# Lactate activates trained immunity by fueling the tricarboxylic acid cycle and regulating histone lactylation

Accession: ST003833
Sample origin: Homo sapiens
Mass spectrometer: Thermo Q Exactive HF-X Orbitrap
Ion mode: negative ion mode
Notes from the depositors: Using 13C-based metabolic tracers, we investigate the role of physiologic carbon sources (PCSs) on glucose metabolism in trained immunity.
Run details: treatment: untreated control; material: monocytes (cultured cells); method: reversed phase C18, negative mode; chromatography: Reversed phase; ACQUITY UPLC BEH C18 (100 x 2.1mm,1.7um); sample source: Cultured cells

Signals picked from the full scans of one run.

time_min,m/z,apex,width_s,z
11.00,793.4899,1.3e4,10,-
11.00,924.5628,1.2e4,13,1
11.00,676.5180,1.1e4,15,-
11.00,837.5529,8.8e3,7,-
11.00,782.4539,7.3e3,8,-
11.00,763.4800,7.2e3,5,-
11.00,760.4837,7.2e3,5,-
11.00,833.1634,6.9e3,6,-
11.00,831.5793,6.8e3,10,-
11.00,733.5877,5.3e3,16,-
11.00,796.7125,4.8e3,5,-
11.00,943.5816,4.2e3,6,-
11.00,737.5165,4.1e3,7,-
11.02,852.5437,2.9e4,10,1
11.02,827.6271,1.1e4,14,-
11.02,770.5211,9.4e3,18,-
11.02,844.5209,8.4e3,8,-
11.02,800.4913,5.0e3,11,-
11.02,901.5493,4.2e3,5,-
11.03,843.5577,6.5e3,10,-
11.05,827.6141,2.3e4,14,-
11.05,791.5904,1.9e4,8,-
11.05,826.4227,9.0e3,13,-
11.06,947.5118,2.5e4,6,1
11.06,827.5084,1.1e4,12,-
11.06,929.5435,9.6e3,16,-
11.06,827.5215,2.9e4,15,-
11.06,750.5902,2.5e4,14,-
11.06,907.5589,2.2e4,4,-
11.06,767.5274,1.3e4,15,-
11.06,913.5886,1.1e4,4,-
11.06,865.5675,8.0e3,9,-
11.06,719.4727,6.2e3,6,-
11.06,686.5142,3.8e3,7,-
11.09,852.0350,1.5e4,4,-
11.09,790.6111,1.2e4,6,-
11.09,671.4690,1.0e4,10,-
11.10,945.4942,2.0e4,6,1
11.10,924.5641,7.5e3,13,-
11.11,877.5149,1.1e4,7,-
